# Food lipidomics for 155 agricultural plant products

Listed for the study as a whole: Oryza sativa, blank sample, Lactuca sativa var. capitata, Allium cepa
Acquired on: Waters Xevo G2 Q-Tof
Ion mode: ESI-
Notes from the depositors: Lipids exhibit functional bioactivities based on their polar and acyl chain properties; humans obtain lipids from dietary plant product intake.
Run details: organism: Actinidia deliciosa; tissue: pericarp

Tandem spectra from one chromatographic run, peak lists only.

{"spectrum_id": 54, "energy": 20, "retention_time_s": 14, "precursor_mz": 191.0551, "masses": [101.0188, 109.0271, 111.0442, 112.0426, 116.0413, 117.0284, 127.0398, 150.0243, 173.0277, 191.0530], "heights": [11, 27, 36, 4, 5, 5, 20, 9, 9, 100]}

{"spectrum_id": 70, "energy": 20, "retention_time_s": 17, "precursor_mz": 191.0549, "masses": [107.0059, 108.0118, 108.0242, 109.0007, 109.0225, 109.0748, 111.0436, 111.0930, 111.1039, 113.0289, 125.0229, 127.0396, 128.0354, 171.0291, 191.0527], "heights": [8, 6, 6, 5, 100, 4, 45, 5, 6, 7, 5, 27, 7, 11, 76]}

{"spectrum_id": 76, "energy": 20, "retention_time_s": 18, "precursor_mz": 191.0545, "masses": [101.0223, 109.0319, 111.0418, 111.0497, 121.0247, 127.0354, 133.0124, 135.0302, 147.0067, 171.0270, 191.0582], "heights": [8, 17, 12, 6, 6, 9, 5, 7, 8, 28, 100]}

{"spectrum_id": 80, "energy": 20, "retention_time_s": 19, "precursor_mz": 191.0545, "masses": [111.0137, 111.0463], "heights": [100, 91]}

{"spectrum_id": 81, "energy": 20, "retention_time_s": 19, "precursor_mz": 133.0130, "masses": [105.0695], "heights": [100]}

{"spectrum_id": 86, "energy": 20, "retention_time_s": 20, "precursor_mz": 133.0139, "masses": [115.0050], "heights": [100]}

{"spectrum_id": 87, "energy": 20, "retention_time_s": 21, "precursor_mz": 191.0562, "masses": [111.0050], "heights": [100]}

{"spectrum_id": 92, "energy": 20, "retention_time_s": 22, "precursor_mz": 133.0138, "masses": [111.4498], "heights": [100]}

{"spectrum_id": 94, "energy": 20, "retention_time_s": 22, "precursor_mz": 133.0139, "masses": [106.0296], "heights": [100]}

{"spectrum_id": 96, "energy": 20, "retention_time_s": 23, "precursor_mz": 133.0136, "masses": [115.0001, 120.2730], "heights": [69, 100]}

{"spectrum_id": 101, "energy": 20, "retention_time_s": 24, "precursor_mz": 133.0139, "masses": [114.9980], "heights": [100]}

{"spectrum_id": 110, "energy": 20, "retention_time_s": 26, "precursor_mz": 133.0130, "masses": [114.9930], "heights": [100]}

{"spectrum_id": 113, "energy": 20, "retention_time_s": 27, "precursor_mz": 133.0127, "masses": [115.0069], "heights": [100]}

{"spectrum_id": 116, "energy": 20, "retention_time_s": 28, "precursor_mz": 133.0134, "masses": [114.9980], "heights": [100]}

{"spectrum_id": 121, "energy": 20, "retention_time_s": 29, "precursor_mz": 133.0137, "masses": [115.0024], "heights": [100]}

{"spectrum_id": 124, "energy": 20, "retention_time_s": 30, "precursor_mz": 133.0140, "masses": [114.9979], "heights": [100]}

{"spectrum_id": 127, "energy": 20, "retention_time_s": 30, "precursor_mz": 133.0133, "masses": [115.8633, 118.0082], "heights": [100, 67]}

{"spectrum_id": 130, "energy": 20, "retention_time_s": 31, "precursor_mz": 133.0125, "masses": [133.0189], "heights": [100]}

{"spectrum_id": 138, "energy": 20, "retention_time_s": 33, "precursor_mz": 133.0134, "masses": [133.0254], "heights": [100]}

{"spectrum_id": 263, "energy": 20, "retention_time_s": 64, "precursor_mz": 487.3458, "masses": [270.8957, 298.8952, 370.9247, 375.3118, 393.3023, 487.3507], "heights": [1, 2, 1, 2, 1, 100]}

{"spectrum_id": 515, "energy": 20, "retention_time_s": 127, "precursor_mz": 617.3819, "masses": [145.0276, 145.0889, 163.0300, 163.0435, 174.1261, 258.8790, 439.3105, 476.9567, 497.3391, 498.3044, 498.3431, 534.8094, 573.3871, 606.8346, 617.3847], "heights": [76, 4, 2, 5, 3, 3, 2, 3, 7, 2, 2, 3, 5, 3, 100]}

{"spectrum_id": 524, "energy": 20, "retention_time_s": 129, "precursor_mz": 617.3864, "masses": [119.0450, 119.0534, 133.0188, 145.0312, 147.0299, 188.1535, 361.8921, 474.5806, 497.3190, 498.3168, 544.1650, 556.3934, 558.3440, 617.3807], "heights": [2, 1, 1, 44, 1, 2, 1, 2, 9, 1, 1, 2, 1, 100]}

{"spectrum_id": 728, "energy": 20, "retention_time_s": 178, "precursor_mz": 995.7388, "masses": [497.3663, 498.3507, 498.3871, 499.3837], "heights": [100, 26, 24, 5]}

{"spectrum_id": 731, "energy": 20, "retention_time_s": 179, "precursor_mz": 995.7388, "masses": [135.0125, 497.3598, 498.3621, 498.4169, 499.3574, 616.2921], "heights": [2, 100, 37, 5, 9, 5]}

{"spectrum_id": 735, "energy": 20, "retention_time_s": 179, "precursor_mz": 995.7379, "masses": [390.7393, 470.9705, 497.3451, 497.3869, 498.3675, 498.3942, 562.9030, 635.2947, 979.2087], "heights": [8, 9, 98, 100, 58, 27, 13, 6, 7]}

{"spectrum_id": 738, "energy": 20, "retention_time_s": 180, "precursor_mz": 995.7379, "masses": [497.3706, 498.3618, 694.1432, 807.1694], "heights": [98, 100, 9, 33]}

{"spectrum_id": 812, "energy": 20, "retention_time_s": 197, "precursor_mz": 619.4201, "masses": [113.9388], "heights": [100]}

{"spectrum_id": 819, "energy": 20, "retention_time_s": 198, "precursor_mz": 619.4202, "masses": [387.8570], "heights": [100]}

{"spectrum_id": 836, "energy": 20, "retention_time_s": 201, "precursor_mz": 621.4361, "masses": [231.3771], "heights": [100]}

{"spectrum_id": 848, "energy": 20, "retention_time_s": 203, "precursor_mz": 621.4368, "masses": [139.7778], "heights": [100]}

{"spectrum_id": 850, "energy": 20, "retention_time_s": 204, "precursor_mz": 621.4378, "masses": [111.3506], "heights": [100]}

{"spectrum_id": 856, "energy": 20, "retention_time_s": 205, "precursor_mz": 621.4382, "masses": [178.8321], "heights": [100]}

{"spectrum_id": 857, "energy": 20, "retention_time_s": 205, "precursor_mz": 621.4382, "masses": [110.1845], "heights": [100]}

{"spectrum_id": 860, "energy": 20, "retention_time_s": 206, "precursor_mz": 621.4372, "masses": [297.2068], "heights": [100]}

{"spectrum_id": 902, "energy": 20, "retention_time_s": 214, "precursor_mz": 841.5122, "masses": [125.0261, 125.0347, 134.9735, 150.9817, 164.9877, 165.0008, 224.9948, 225.0135, 226.0091, 241.0136, 560.2706, 561.2554, 561.2950, 563.2986, 564.2810, 580.0858, 824.9438, 841.5139], "heights": [1, 1, 2, 4, 3, 1, 1, 3, 2, 1, 1, 1, 1, 1, 1, 1, 1, 100]}

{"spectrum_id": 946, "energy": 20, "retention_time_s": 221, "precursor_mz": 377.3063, "masses": [225.8657, 277.9011, 293.2827, 294.2810, 294.2973, 307.3085, 308.3150, 333.3181, 334.3206, 335.3030, 336.2985, 337.2979, 340.3301, 361.0204, 377.3097], "heights": [3, 3, 8, 3, 5, 3, 9, 100, 41, 71, 35, 3, 3, 3, 12]}

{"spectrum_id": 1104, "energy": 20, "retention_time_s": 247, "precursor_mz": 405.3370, "masses": [361.3502, 362.3501, 363.3335, 364.3177, 405.3415], "heights": [100, 39, 20, 5, 20]}

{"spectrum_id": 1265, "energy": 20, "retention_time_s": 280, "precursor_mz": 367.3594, "masses": [210.8858, 264.0778, 367.3624], "heights": [4, 3, 100]}

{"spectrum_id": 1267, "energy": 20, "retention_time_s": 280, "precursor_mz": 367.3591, "masses": [115.6628, 152.0462, 341.9660], "heights": [95, 100, 53]}

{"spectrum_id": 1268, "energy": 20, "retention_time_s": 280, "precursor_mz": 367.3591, "masses": [253.3206], "heights": [100]}

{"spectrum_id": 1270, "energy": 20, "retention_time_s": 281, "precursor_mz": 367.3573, "masses": [104.1159, 123.4751, 186.3190], "heights": [100, 100, 100]}

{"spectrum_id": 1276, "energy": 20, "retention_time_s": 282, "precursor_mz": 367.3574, "masses": [161.8642, 329.3585, 349.3302], "heights": [60, 100, 100]}

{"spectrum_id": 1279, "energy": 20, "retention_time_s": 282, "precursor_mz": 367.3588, "masses": [151.0043, 295.0049, 307.3012, 367.3641], "heights": [3, 3, 3, 100]}

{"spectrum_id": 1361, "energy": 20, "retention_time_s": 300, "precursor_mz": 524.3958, "masses": [255.2296, 289.5534], "heights": [100, 53]}

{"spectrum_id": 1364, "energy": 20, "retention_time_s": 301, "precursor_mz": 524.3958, "masses": [208.9197, 334.9532, 417.4120], "heights": [73, 100, 71]}

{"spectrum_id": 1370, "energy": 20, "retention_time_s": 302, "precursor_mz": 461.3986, "masses": [417.4073, 418.4116, 419.3937, 420.3916, 461.3973], "heights": [100, 36, 25, 9, 21]}

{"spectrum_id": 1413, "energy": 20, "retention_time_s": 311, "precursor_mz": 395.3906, "masses": [245.7090, 395.3861], "heights": [6, 100]}

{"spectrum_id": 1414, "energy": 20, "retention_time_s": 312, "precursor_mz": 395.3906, "masses": [157.9561, 303.9196, 350.1992, 378.3657, 395.3853], "heights": [2, 2, 6, 3, 100]}

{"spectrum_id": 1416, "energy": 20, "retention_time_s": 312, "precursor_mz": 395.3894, "masses": [126.9045, 337.2468, 395.3928], "heights": [3, 8, 100]}

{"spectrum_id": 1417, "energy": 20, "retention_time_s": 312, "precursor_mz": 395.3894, "masses": [225.0034, 377.3709, 395.3892], "heights": [3, 10, 100]}

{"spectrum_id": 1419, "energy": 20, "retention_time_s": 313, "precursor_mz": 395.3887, "masses": [100.9317, 139.8703, 222.8425, 249.2281, 387.1659, 395.3888], "heights": [3, 3, 3, 3, 4, 100]}

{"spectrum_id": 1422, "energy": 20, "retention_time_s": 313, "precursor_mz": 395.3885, "masses": [206.8903, 327.1717, 350.7478, 395.3892], "heights": [3, 4, 3, 100]}

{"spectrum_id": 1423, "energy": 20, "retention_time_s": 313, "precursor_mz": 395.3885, "masses": [104.6244, 122.6677, 168.9266, 200.4556, 395.3936], "heights": [3, 6, 3, 2, 100]}

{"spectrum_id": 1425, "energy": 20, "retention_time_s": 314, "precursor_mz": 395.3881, "masses": [130.0506, 131.1605, 152.9546, 177.8427, 378.3746, 395.3844], "heights": [6, 4, 8, 8, 5, 100]}

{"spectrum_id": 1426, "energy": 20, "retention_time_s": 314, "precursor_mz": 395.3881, "masses": [125.0236, 219.9443, 281.2952, 306.0485, 306.2907, 377.3849], "heights": [43, 48, 70, 50, 100, 46]}

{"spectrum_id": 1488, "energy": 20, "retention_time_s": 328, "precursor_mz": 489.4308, "masses": [312.9054, 405.4151, 445.4429, 446.4492, 447.4265, 447.4640, 448.4280, 489.4263], "heights": [2, 2, 100, 31, 21, 9, 8, 27]}

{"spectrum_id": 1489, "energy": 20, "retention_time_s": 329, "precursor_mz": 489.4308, "masses": [445.4399, 446.4428, 447.4262, 447.5456, 448.4362], "heights": [100, 32, 26, 2, 12]}

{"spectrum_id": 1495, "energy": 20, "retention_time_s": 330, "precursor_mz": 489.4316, "masses": [445.4417, 446.4459, 447.4256, 448.4283, 489.4290], "heights": [100, 38, 34, 10, 29]}

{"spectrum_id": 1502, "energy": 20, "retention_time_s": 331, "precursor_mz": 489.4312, "masses": [445.4412, 446.4441, 447.4269, 448.4249, 489.4289], "heights": [100, 39, 33, 9, 33]}

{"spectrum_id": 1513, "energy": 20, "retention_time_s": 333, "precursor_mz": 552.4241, "masses": [381.0898, 489.4532], "heights": [56, 100]}

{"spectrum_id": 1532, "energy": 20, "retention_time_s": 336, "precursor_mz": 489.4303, "masses": [405.4054, 445.4390, 446.4393, 447.4275, 448.4209, 448.4442, 489.4270], "heights": [3, 100, 45, 26, 8, 2, 23]}

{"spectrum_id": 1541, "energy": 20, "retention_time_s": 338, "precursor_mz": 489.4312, "masses": [255.8977, 445.4411, 445.5257, 446.1534, 446.3942, 446.4496, 447.4271, 448.4207, 489.4301], "heights": [6, 100, 2, 4, 2, 30, 20, 3, 36]}

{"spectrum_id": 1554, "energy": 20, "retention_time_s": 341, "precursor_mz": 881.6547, "masses": [130.9631, 166.8358, 190.9291, 309.0805, 420.0940, 518.1987, 691.9381, 748.3900, 831.4803, 838.6576, 839.7107, 841.6128, 842.5937, 872.5996, 881.6610], "heights": [14, 4, 5, 13, 10, 8, 6, 5, 5, 7, 5, 6, 4, 10, 100]}

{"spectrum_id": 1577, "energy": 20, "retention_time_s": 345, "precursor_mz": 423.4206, "masses": [423.4195], "heights": [100]}

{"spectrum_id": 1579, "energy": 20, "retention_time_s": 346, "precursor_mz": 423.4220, "masses": [295.0989, 423.4198], "heights": [4, 100]}

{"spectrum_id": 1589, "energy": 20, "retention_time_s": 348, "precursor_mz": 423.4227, "masses": [243.8286, 423.4174], "heights": [4, 100]}

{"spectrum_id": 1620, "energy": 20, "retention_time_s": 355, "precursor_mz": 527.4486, "masses": [118.0393, 119.0443, 132.0636, 145.0322, 146.0273, 147.0437, 162.0291, 163.0430, 207.0881, 395.7554, 527.4468], "heights": [3, 2, 1, 15, 5, 3, 5, 2, 1, 1, 100]}

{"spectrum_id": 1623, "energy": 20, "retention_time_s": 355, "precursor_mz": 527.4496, "masses": [117.0357, 118.0435, 119.0472, 145.0294, 146.0348, 162.0332, 163.0347, 212.8541, 287.9071, 369.8638, 377.0654, 381.2004, 407.1999, 457.4543, 483.5059, 527.4520], "heights": [8, 3, 6, 16, 2, 2, 1, 1, 1, 1, 1, 1, 1, 1, 2, 100]}

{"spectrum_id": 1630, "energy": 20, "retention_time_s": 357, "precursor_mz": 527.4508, "masses": [117.0376, 118.0432, 119.0480, 145.0332, 146.0368, 163.0394, 209.0528, 362.7833, 407.8996, 527.4459], "heights": [5, 7, 6, 39, 7, 8, 2, 3, 3, 100]}

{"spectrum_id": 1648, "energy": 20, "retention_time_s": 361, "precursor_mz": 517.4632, "masses": [473.4713, 474.4803, 475.4601, 476.4417, 517.4616], "heights": [100, 37, 27, 9, 23]}

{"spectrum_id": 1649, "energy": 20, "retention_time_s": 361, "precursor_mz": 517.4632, "masses": [449.4518, 473.4701, 474.4783, 475.4612, 476.4557, 517.4622], "heights": [4, 100, 43, 32, 6, 37]}

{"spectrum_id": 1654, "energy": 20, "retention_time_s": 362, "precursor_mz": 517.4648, "masses": [473.4748, 474.4819, 475.4597, 476.4533, 517.4671], "heights": [100, 32, 27, 10, 32]}

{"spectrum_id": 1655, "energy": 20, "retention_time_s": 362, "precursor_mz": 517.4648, "masses": [473.4731, 473.6729, 474.4780, 475.4587, 476.4589, 476.4823, 477.4651, 517.4624], "heights": [100, 2, 35, 35, 8, 2, 3, 33]}

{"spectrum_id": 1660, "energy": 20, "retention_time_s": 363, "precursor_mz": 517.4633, "masses": [473.4727, 474.4762, 475.4584, 476.4548, 517.4612], "heights": [100, 38, 27, 8, 30]}
